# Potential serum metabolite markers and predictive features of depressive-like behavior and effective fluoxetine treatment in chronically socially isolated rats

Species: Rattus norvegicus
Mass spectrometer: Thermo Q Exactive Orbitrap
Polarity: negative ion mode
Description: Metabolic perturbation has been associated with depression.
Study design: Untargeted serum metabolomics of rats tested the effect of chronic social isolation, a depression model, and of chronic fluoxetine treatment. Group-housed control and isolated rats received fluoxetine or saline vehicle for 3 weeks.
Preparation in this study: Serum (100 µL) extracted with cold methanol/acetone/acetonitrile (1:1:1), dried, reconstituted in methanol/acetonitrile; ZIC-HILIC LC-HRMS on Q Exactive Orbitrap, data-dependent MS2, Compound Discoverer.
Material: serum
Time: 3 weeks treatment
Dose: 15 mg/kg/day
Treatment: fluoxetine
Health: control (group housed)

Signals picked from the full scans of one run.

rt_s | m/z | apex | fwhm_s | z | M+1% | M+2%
314 | 380.175 | 2.1e4 | 47 | - | - | -
314 | 269.114 | 1.8e4 | 20 | - | - | -
314 | 539.286 | 1.8e4 | 20 | - | - | -
314 | 236.060 | 1.8e4 | 13 | - | - | -
314 | 249.079 | 1.7e4 | 17 | - | - | -
314 | 375.120 | 1.7e4 | 17 | - | - | -
314 | 263.077 | 1.5e4 | 61 | - | - | -
314 | 221.903 | 1.4e4 | 57 | - | - | -
314 | 164.976 | 1.4e4 | 37 | - | - | -
314 | 305.069 | 1.3e4 | 13 | - | - | -
314 | 225.047 | 1.3e4 | 13 | - | - | -
314 | 377.145 | 1.1e4 | 27 | - | - | -
314 | 347.134 | 1.0e4 | 23 | - | - | -
314 | 359.135 | 9.4e3 | 27 | - | - | -
314 | 303.072 | 9.0e3 | 20 | - | - | -
314 | 231.088 | 8.6e3 | 47 | - | - | -
318 | 185.013 | 4.3e5 | 20 | 1 | 4 | 5
318 | 211.083 | 5.3e4 | 20 | - | - | -
318 | 438.127 | 5.0e4 | 20 | - | - | -
318 | 94.926 | 3.5e4 | 37 | - | - | -
318 | 162.979 | 2.7e4 | 50 | - | - | -
318 | 413.105 | 2.1e4 | 17 | - | - | -
318 | 183.042 | 2.1e4 | 23 | - | - | -
318 | 94.982 | 1.1e4 | 24 | - | - | -
318 | 153.020 | 9.8e3 | 17 | - | - | -
318 | 195.034 | 7.9e3 | 27 | - | - | -
318 | 191.011 | 7.8e3 | 23 | - | - | -
321 | 119.948 | 8.1e4 | 44 | - | - | -
321 | 411.108 | 7.7e4 | 17 | - | - | -
321 | 421.136 | 3.6e4 | 17 | - | - | -
321 | 121.945 | 3.1e4 | 44 | - | - | -
321 | 234.008 | 2.8e4 | 13 | - | - | -
321 | 165.078 | 2.1e4 | 13 | - | - | -
321 | 124.973 | 1.4e4 | 61 | - | - | -
321 | 89.037 | 1.0e4 | 37 | - | - | -
324 | 86.000 | 3.4e5 | 27 | - | - | -
324 | 117.021 | 3.0e5 | 37 | - | - | -
324 | 93.010 | 4.1e4 | 47 | - | - | -
324 | 429.082 | 3.9e4 | 13 | - | - | -
324 | 138.032 | 3.0e4 | 24 | - | - | -
324 | 120.998 | 2.7e4 | 17 | - | - | -
324 | 431.142 | 2.5e4 | 13 | - | - | -
324 | 206.050 | 2.3e4 | 31 | - | - | -
324 | 257.820 | 2.0e4 | 27 | - | - | -
324 | 133.015 | 1.3e4 | 47 | - | - | -
324 | 229.884 | 1.2e4 | 34 | - | - | -
324 | 343.140 | 1.1e4 | 20 | - | - | -
324 | 143.036 | 1.0e4 | 50 | - | - | -
324 | 127.872 | 9.8e3 | 37 | - | - | -
328 | 277.002 | 2.2e5 | 24 | 1 | 10 | -
328 | 456.072 | 5.7e4 | 20 | 1 | 23 | -
328 | 187.862 | 4.1e4 | 37 | - | - | -
328 | 521.072 | 3.2e4 | 17 | - | - | -
328 | 197.046 | 3.0e4 | 27 | - | - | -
328 | 337.039 | 2.8e4 | 27 | - | - | -
328 | 357.075 | 2.6e4 | 14 | - | - | -
328 | 323.060 | 2.2e4 | 30 | - | - | -
328 | 141.869 | 2.0e4 | 40 | - | - | -
328 | 285.956 | 1.9e4 | 13 | - | - | -
328 | 363.130 | 1.9e4 | 24 | - | - | -
328 | 294.065 | 1.5e4 | 24 | - | - | -
328 | 145.042 | 1.4e4 | 27 | - | - | -
328 | 171.832 | 8.9e3 | 17 | - | - | -
331 | 230.115 | 2.8e5 | 20 | 1 | 9 | -
331 | 111.021 | 2.6e5 | 20 | 1 | 6 | -
331 | 375.130 | 2.6e5 | 20 | 1 | 19 | -
331 | 472.066 | 2.6e5 | 17 | 1 | 22 | -
331 | 467.061 | 2.1e5 | 17 | 1 | 20 | -
331 | 110.026 | 2.0e5 | 17 | - | - | -
331 | 331.078 | 1.6e5 | 17 | - | - | -
331 | 363.105 | 1.2e5 | 17 | 1 | 16 | -
331 | 160.843 | 1.2e5 | 34 | - | - | -
331 | 200.057 | 1.2e5 | 17 | - | - | -
331 | 162.840 | 1.1e5 | 34 | - | - | -
331 | 173.010 | 1.1e5 | 10 | 1 | 15 | -
331 | 419.094 | 1.1e5 | 20 | 1 | 19 | -
331 | 487.132 | 9.8e4 | 14 | - | - | -
331 | 140.037 | 8.3e4 | 20 | - | - | -
331 | 406.963 | 8.2e4 | 20 | 1 | 14 | 27
331 | 404.966 | 7.4e4 | 20 | - | - | -
331 | 523.108 | 7.2e4 | 14 | - | - | -
331 | 148.042 | 7.0e4 | 20 | - | - | -
331 | 122.026 | 6.8e4 | 20 | - | - | -
331 | 244.060 | 5.2e4 | 17 | - | - | -
331 | 311.050 | 4.3e4 | 14 | - | - | -
331 | 341.080 | 3.6e4 | 17 | - | - | -
331 | 367.045 | 3.6e4 | 24 | - | - | -
331 | 474.184 | 3.5e4 | 10 | - | - | -
331 | 293.110 | 3.2e4 | 20 | - | - | -
331 | 365.066 | 3.1e4 | 14 | - | - | -
331 | 371.006 | 2.9e4 | 17 | - | - | -
331 | 124.042 | 2.7e4 | 14 | - | - | -
331 | 280.036 | 2.7e4 | 20 | - | - | -
331 | 495.117 | 2.6e4 | 14 | - | - | -
331 | 61.986 | 2.6e4 | 61 | - | - | -
331 | 357.056 | 2.3e4 | 14 | - | - | -
331 | 291.098 | 2.2e4 | 20 | - | - | -
331 | 82.030 | 2.2e4 | 34 | - | - | -
331 | 153.032 | 2.1e4 | 17 | - | - | -
331 | 69.761 | 2.0e4 | 14 | - | - | -
331 | 159.031 | 1.8e4 | 95 | - | - | -
331 | 569.254 | 1.8e4 | 13 | - | - | -
331 | 373.002 | 1.8e4 | 14 | - | - | -
331 | 391.099 | 1.7e4 | 14 | - | - | -
331 | 509.217 | 1.6e4 | 14 | - | - | -
331 | 555.238 | 1.6e4 | 17 | - | - | -
331 | 360.998 | 1.6e4 | 14 | - | - | -
331 | 187.110 | 1.5e4 | 14 | - | - | -
331 | 401.084 | 1.2e4 | 14 | - | - | -
331 | 373.125 | 1.2e4 | 14 | - | - | -
331 | 170.834 | 1.2e4 | 37 | - | - | -
331 | 124.016 | 1.1e4 | 84 | - | - | -
331 | 301.021 | 9.8e3 | 14 | - | - | -
331 | 189.031 | 8.6e3 | 20 | - | - | -
331 | 98.908 | 7.8e3 | 44 | - | - | -
335 | 152.036 | 8.0e4 | 17 | - | - | -
335 | 513.136 | 6.4e4 | 14 | - | - | -
335 | 123.972 | 5.7e4 | 17 | - | - | -
335 | 475.066 | 5.3e4 | 17 | - | - | -
335 | 402.115 | 3.7e4 | 14 | - | - | -
335 | 244.029 | 3.3e4 | 17 | - | - | -
335 | 361.088 | 3.2e4 | 14 | - | - | -
335 | 525.270 | 2.5e4 | 14 | - | - | -
335 | 397.067 | 2.3e4 | 14 | - | - | -
335 | 151.027 | 2.3e4 | 14 | - | - | -
335 | 297.956 | 2.1e4 | 17 | - | - | -
335 | 111.010 | 1.3e4 | 27 | - | - | -
335 | 132.901 | 9.3e3 | 27 | - | - | -
338 | 484.067 | 4.0e5 | 17 | 1 | 17 | -
338 | 173.010 | 2.6e5 | 14 | 1 | 6 | -
338 | 424.103 | 2.3e5 | 14 | - | - | -
338 | 269.067 | 2.1e5 | 17 | 1 | 11 | -
338 | 158.047 | 1.2e5 | 24 | - | - | -
338 | 536.209 | 1.1e5 | 14 | 1 | 23 | -
338 | 246.992 | 8.0e4 | 24 | - | - | -
338 | 152.999 | 6.2e4 | 17 | - | - | -
338 | 85.030 | 3.3e4 | 27 | - | - | -
338 | 554.315 | 3.1e4 | 24 | - | - | -
338 | 758.356 | 3.1e4 | 20 | - | - | -
338 | 150.024 | 2.8e4 | 17 | - | - | -
338 | 159.034 | 2.7e4 | 17 | - | - | -
338 | 145.925 | 1.8e4 | 44 | - | - | -
338 | 191.995 | 1.3e4 | 57 | - | - | -
338 | 138.972 | 1.2e4 | 37 | - | - | -
338 | 191.011 | 8.5e3 | 54 | - | - | -
338 | 84.944 | 8.1e3 | 54 | - | - | -
341 | 160.041 | 3.7e5 | 20 | - | - | -
341 | 230.997 | 3.2e5 | 20 | 1 | 11 | 5
341 | 261.007 | 1.8e5 | 20 | 1 | 12 | -
341 | 66.010 | 1.5e5 | 37 | - | - | -
341 | 324.975 | 4.0e4 | 20 | - | - | -
341 | 481.002 | 3.9e4 | 14 | - | - | -
341 | 570.194 | 3.4e4 | 14 | - | - | -
341 | 332.062 | 1.8e4 | 14 | - | - | -
341 | 265.011 | 1.5e4 | 17 | - | - | -
341 | 60.000 | 1.3e4 | 14 | - | - | -
341 | 181.034 | 9.6e3 | 17 | - | - | -
345 | 173.058 | 4.7e5 | 17 | 1 | 8 | 6
345 | 231.099 | 2.6e5 | 20 | 1 | 10 | -
345 | 533.144 | 8.0e4 | 14 | - | - | -
345 | 567.129 | 7.9e4 | 17 | - | - | -
345 | 155.047 | 7.0e4 | 17 | - | - | -
345 | 473.181 | 6.8e4 | 17 | - | - | -
345 | 145.052 | 5.2e4 | 64 | - | - | -
345 | 188.987 | 4.1e4 | 17 | - | - | -
345 | 755.290 | 3.4e4 | 14 | - | - | -
345 | 200.998 | 2.3e4 | 20 | - | - | -
345 | 79.957 | 1.5e4 | 34 | - | - | -
348 | 86.000 | 3.1e5 | 30 | - | - | -
348 | 203.038 | 2.2e5 | 58 | 1 | 7 | -
348 | 187.043 | 1.7e5 | 71 | 1 | 9 | -
348 | 116.908 | 1.7e5 | 31 | - | - | -
348 | 308.117 | 1.5e5 | 17 | 1 | 18 | -
348 | 282.135 | 1.2e5 | 20 | 1 | 17 | -
348 | 96.010 | 1.1e5 | 34 | - | - | -
348 | 619.272 | 1.1e5 | 30 | - | - | -
348 | 235.069 | 1.0e5 | 13 | - | - | -
348 | 206.083 | 9.7e4 | 20 | - | - | -
348 | 208.062 | 8.6e4 | 20 | - | - | -
348 | 507.165 | 6.7e4 | 14 | - | - | -
348 | 186.093 | 6.1e4 | 17 | - | - | -
348 | 217.053 | 4.9e4 | 54 | - | - | -
348 | 144.083 | 4.6e4 | 17 | - | - | -
348 | 470.349 | 3.9e4 | 17 | - | - | -
348 | 180.880 | 3.7e4 | 37 | - | - | -
348 | 807.430 | 3.1e4 | 20 | - | - | -
348 | 663.284 | 2.2e4 | 13 | - | - | -
348 | 236.053 | 2.0e4 | 14 | - | - | -
348 | 69.009 | 2.0e4 | 190 | - | - | -
348 | 164.073 | 1.9e4 | 17 | - | - | -
348 | 599.262 | 1.5e4 | 14 | - | - | -
348 | 149.062 | 1.3e4 | 13 | - | - | -
348 | 488.029 | 1.2e4 | 13 | - | - | -
348 | 218.036 | 1.2e4 | 74 | - | - | -
348 | 99.046 | 1.0e4 | 51 | - | - | -
348 | 112.017 | 9.9e3 | 61 | - | - | -
348 | 151.016 | 9.9e3 | 44 | - | - | -
348 | 113.990 | 7.9e3 | 91 | - | - | -
352 | 117.021 | 3.1e5 | 44 | - | - | -
352 | 232.976 | 3.0e5 | 17 | - | - | -
352 | 389.120 | 2.7e5 | 20 | 1 | 18 | -
352 | 103.041 | 2.5e5 | 37 | - | - | -
352 | 89.022 | 2.2e5 | 64 | - | - | -
352 | 336.152 | 1.8e5 | 20 | - | - | -
352 | 73.030 | 1.1e5 | 91 | - | - | -
352 | 362.101 | 7.4e4 | 17 | - | - | -
352 | 653.257 | 6.7e4 | 17 | - | - | -
352 | 157.038 | 6.5e4 | 17 | - | - | -
352 | 399.147 | 4.3e4 | 20 | - | - | -
352 | 89.016 | 3.9e4 | 74 | - | - | -
352 | 166.015 | 3.6e4 | 47 | - | - | -
352 | 364.017 | 3.5e4 | 20 | - | - | -
352 | 432.151 | 3.0e4 | 20 | - | - | -
352 | 411.102 | 3.0e4 | 17 | - | - | -
352 | 364.098 | 2.8e4 | 20 | - | - | -
352 | 502.157 | 2.3e4 | 17 | - | - | -
352 | 291.159 | 2.2e4 | 13 | - | - | -
352 | 126.021 | 2.1e4 | 58 | - | - | -
352 | 361.150 | 2.0e4 | 27 | - | - | -
352 | 629.299 | 1.8e4 | 24 | - | - | -
352 | 216.110 | 1.5e4 | 14 | - | - | -
352 | 335.148 | 1.4e4 | 13 | - | - | -
352 | 209.013 | 1.4e4 | 13 | - | - | -
352 | 216.057 | 1.4e4 | 58 | - | - | -
352 | 424.143 | 1.2e4 | 20 | - | - | -
352 | 195.034 | 9.9e3 | 54 | - | - | -
352 | 68.014 | 9.7e3 | 58 | - | - | -
352 | 641.254 | 9.2e3 | 20 | - | - | -
352 | 211.047 | 8.7e3 | 41 | - | - | -
355 | 219.032 | 5.3e4 | 58 | - | - | -
355 | 185.057 | 4.3e4 | 17 | - | - | -
355 | 248.922 | 2.6e4 | 61 | - | - | -
355 | 255.233 | 2.3e4 | 14 | - | - | -
355 | 276.018 | 1.3e4 | 24 | - | - | -
358 | 145.078 | 2.3e5 | 14 | - | - | -
358 | 204.052 | 1.0e5 | 17 | - | - | -
358 | 805.417 | 7.4e4 | 17 | 1 | 56 | -
358 | 261.073 | 2.2e4 | 14 | - | - | -
358 | 233.048 | 2.1e4 | 54 | - | - | -
358 | 108.047 | 1.4e4 | 27 | - | - | -
358 | 181.019 | 1.4e4 | 27 | - | - | -
358 | 773.534 | 1.0e4 | 14 | - | - | -
362 | 473.145 | 4.6e5 | 10 | - | - | -
362 | 144.047 | 4.4e5 | 17 | - | - | -
362 | 188.036 | 4.1e5 | 17 | - | - | -
362 | 301.056 | 1.9e5 | 20 | 1 | 18 | -
362 | 71.014 | 9.4e4 | 54 | - | - | -
362 | 137.037 | 8.8e4 | 14 | - | - | -
362 | 332.073 | 7.8e4 | 14 | - | - | -
362 | 315.083 | 6.7e4 | 14 | - | - | -
362 | 280.078 | 4.2e4 | 17 | - | - | -
362 | 99.927 | 3.7e4 | 121 | - | - | -
362 | 253.035 | 3.7e4 | 78 | - | - | -
362 | 190.073 | 3.0e4 | 17 | - | - | -
362 | 259.963 | 2.2e4 | 98 | - | - | -
362 | 230.013 | 2.1e4 | 14 | - | - | -
362 | 201.023 | 1.9e4 | 27 | - | - | -
362 | 391.125 | 1.8e4 | 44 | - | - | -
362 | 364.052 | 1.7e4 | 20 | - | - | -
362 | 186.915 | 1.7e4 | 71 | - | - | -
362 | 175.037 | 1.6e4 | 14 | - | - | -
362 | 119.026 | 1.5e4 | 20 | - | - | -
362 | 199.073 | 1.5e4 | 20 | - | - | -
362 | 231.032 | 1.4e4 | 24 | - | - | -
362 | 146.037 | 1.3e4 | 41 | - | - | -
362 | 173.963 | 1.2e4 | 34 | - | - | -
362 | 135.029 | 1.1e4 | 94 | - | - | -
362 | 164.048 | 9.7e3 | 37 | - | - | -
362 | 172.063 | 9.2e3 | 41 | - | - | -
362 | 147.034 | 7.8e3 | 30 | - | - | -
365 | 172.099 | 4.5e5 | 24 | 1 | 8 | -
365 | 585.288 | 4.3e5 | 17 | 1 | 26 | 6
365 | 92.035 | 2.4e5 | 74 | - | - | -
365 | 328.117 | 2.2e5 | 24 | 1 | 13 | 30
365 | 398.167 | 9.2e4 | 20 | 1 | 19 | -
365 | 481.183 | 6.4e4 | 14 | - | - | -
365 | 191.021 | 5.9e4 | 67 | - | - | -
365 | 510.230 | 5.7e4 | 17 | - | - | -
365 | 594.204 | 4.2e4 | 14 | - | - | -
365 | 130.089 | 3.4e4 | 41 | - | - | -
365 | 140.109 | 3.4e4 | 17 | - | - | -
365 | 607.269 | 3.2e4 | 20 | - | - | -
365 | 454.044 | 3.1e4 | 17 | - | - | -
365 | 620.276 | 2.9e4 | 27 | - | - | -
365 | 110.099 | 2.4e4 | 17 | - | - | -
365 | 292.157 | 1.8e4 | 24 | - | - | -
365 | 350.099 | 1.8e4 | 54 | - | - | -
365 | 350.127 | 1.7e4 | 14 | - | - | -
365 | 412.182 | 1.5e4 | 24 | - | - | -
365 | 382.172 | 1.5e4 | 20 | - | - | -
365 | 420.149 | 1.4e4 | 30 | - | - | -
365 | 158.010 | 1.3e4 | 24 | - | - | -
365 | 346.168 | 1.3e4 | 17 | - | - | -
365 | 472.078 | 1.2e4 | 20 | - | - | -
365 | 426.161 | 1.2e4 | 27 | - | - | -
365 | 230.140 | 1.1e4 | 17 | - | - | -
365 | 73.037 | 1.1e4 | 17 | - | - | -
365 | 126.032 | 9.2e3 | 24 | - | - | -
369 | 234.008 | 3.6e5 | 14 | 1 | 9 | -
369 | 299.157 | 2.5e5 | 37 | 1 | 8 | -
369 | 248.150 | 2.5e5 | 20 | 1 | 12 | -
369 | 447.134 | 2.2e5 | 14 | 1 | 20 | -
369 | 393.037 | 2.1e5 | 17 | 1 | 15 | 14
369 | 280.086 | 1.5e5 | 14 | - | - | -
369 | 362.153 | 8.7e4 | 20 | - | - | -
369 | 152.109 | 8.6e4 | 20 | - | - | -
369 | 115.078 | 7.8e4 | 20 | - | - | -
369 | 377.118 | 6.7e4 | 20 | 1 | 18 | -
369 | 592.305 | 6.6e4 | 17 | - | - | -
369 | 390.158 | 5.0e4 | 24 | - | - | -
369 | 468.172 | 4.7e4 | 30 | - | - | -
369 | 375.113 | 4.3e4 | 14 | - | - | -
369 | 179.116 | 4.2e4 | 37 | - | - | -
369 | 456.041 | 3.0e4 | 24 | - | - | -
369 | 406.153 | 2.5e4 | 34 | - | - | -
369 | 360.128 | 2.5e4 | 27 | - | - | -
369 | 416.123 | 2.4e4 | 34 | - | - | -
369 | 392.065 | 2.3e4 | 20 | - | - | -
369 | 254.164 | 2.3e4 | 20 | - | - | -
369 | 194.119 | 1.9e4 | 30 | - | - | -
369 | 134.099 | 1.8e4 | 20 | - | - | -
369 | 389.161 | 1.7e4 | 20 | - | - | -
369 | 270.047 | 1.5e4 | 41 | - | - | -
369 | 433.067 | 1.4e4 | 20 | - | - | -
369 | 359.135 | 1.3e4 | 34 | - | - | -
369 | 200.057 | 1.3e4 | 20 | - | - | -
369 | 410.165 | 1.3e4 | 27 | - | - | -
369 | 136.042 | 1.2e4 | 14 | - | - | -
369 | 294.156 | 1.1e4 | 24 | - | - | -
369 | 458.038 | 1.1e4 | 30 | - | - | -
369 | 155.953 | 9.8e3 | 95 | - | - | -
369 | 170.120 | 7.9e3 | 30 | - | - | -
372 | 103.041 | 2.5e5 | 27 | - | - | -
372 | 286.002 | 2.2e5 | 14 | - | - | -
372 | 246.992 | 2.1e5 | 14 | - | - | -
372 | 221.067 | 1.3e5 | 17 | 1 | 8 | -
372 | 288.109 | 4.6e4 | 17 | - | - | -
372 | 510.252 | 3.8e4 | 10 | 1 | 39 | -
372 | 723.497 | 2.7e4 | 31 | 1 | 44 | -
372 | 109.042 | 1.1e4 | 37 | - | - | -
372 | 695.466 | 1.1e4 | 24 | - | - | -
372 | 208.055 | 9.8e3 | 58 | - | - | -
372 | 472.203 | 9.8e3 | 24 | - | - | -
372 | 137.988 | 9.4e3 | 20 | - | - | -
375 | 642.262 | 1.1e5 | 14 | - | - | -
375 | 173.083 | 6.1e4 | 17 | - | - | -
375 | 268.049 | 6.0e4 | 14 | - | - | -
375 | 294.065 | 2.8e4 | 14 | - | - | -
375 | 379.161 | 2.0e4 | 20 | - | - | -
375 | 412.109 | 1.6e4 | 27 | - | - | -
375 | 297.061 | 1.1e4 | 27 | - | - | -
379 | 109.031 | 9.4e4 | 17 | - | - | -
379 | 153.020 | 9.3e4 | 17 | - | - | -
379 | 247.003 | 9.2e4 | 14 | - | - | -
379 | 371.096 | 7.4e4 | 14 | - | - | -
379 | 434.091 | 2.7e4 | 14 | - | - | -
379 | 279.108 | 2.7e4 | 14 | - | - | -
379 | 160.026 | 2.6e4 | 14 | - | - | -
379 | 348.112 | 1.8e4 | 54 | - | - | -
379 | 330.130 | 1.6e4 | 51 | - | - | -
379 | 766.538 | 1.2e4 | 20 | - | - | -
382 | 278.070 | 1.2e5 | 14 | - | - | -
382 | 346.108 | 9.0e4 | 14 | - | - | -
382 | 229.083 | 1.7e4 | 17 | - | - | -
382 | 738.508 | 1.3e4 | 20 | - | - | -
385 | 313.093 | 7.8e4 | 13 | - | - | -
385 | 395.080 | 6.0e4 | 10 | - | - | -
385 | 671.466 | 1.9e4 | 30 | - | - | -
385 | 312.058 | 1.7e4 | 14 | - | - | -
385 | 108.023 | 1.6e4 | 20 | - | - | -
385 | 483.137 | 1.3e4 | 14 | - | - | -
389 | 379.013 | 3.0e5 | 13 | 1 | 18 | -
389 | 212.042 | 1.5e5 | 13 | - | - | -
389 | 247.063 | 7.6e4 | 13 | - | - | -
389 | 74.025 | 5.6e4 | 14 | - | - | -
392 | 480.115 | 3.6e5 | 14 | - | - | -
392 | 453.096 | 2.0e5 | 14 | - | - | -
392 | 185.023 | 1.3e5 | 10 | - | - | -
392 | 203.068 | 7.9e4 | 20 | - | - | -
392 | 455.093 | 7.2e4 | 14 | - | - | -
392 | 173.058 | 6.0e4 | 20 | - | - | -
392 | 710.267 | 5.2e4 | 14 | - | - | -
392 | 89.048 | 4.4e4 | 17 | - | - | -
392 | 301.947 | 4.2e4 | 17 | - | - | -
392 | 89.016 | 3.9e4 | 34 | - | - | -
392 | 517.283 | 3.1e4 | 13 | - | - | -
392 | 321.119 | 2.4e4 | 17 | - | - | -
392 | 207.005 | 1.2e4 | 20 | - | - | -
395 | 112.987 | 4.6e5 | 85 | - | - | -
395 | 147.031 | 3.4e5 | 34 | - | - | -
395 | 86.000 | 3.1e5 | 83 | - | - | -
395 | 126.937 | 2.6e5 | 17 | - | - | -
395 | 512.268 | 2.4e5 | 17 | 1 | 24 | -
395 | 116.908 | 2.3e5 | 68 | - | - | -
395 | 118.905 | 2.0e5 | 111 | - | - | -
395 | 433.114 | 1.9e5 | 13 | 1 | 21 | -
395 | 75.009 | 1.8e5 | 37 | - | - | -
395 | 337.039 | 1.7e5 | 13 | - | - | -
395 | 246.008 | 1.1e5 | 13 | - | - | -
395 | 168.982 | 9.9e4 | 17 | - | - | -
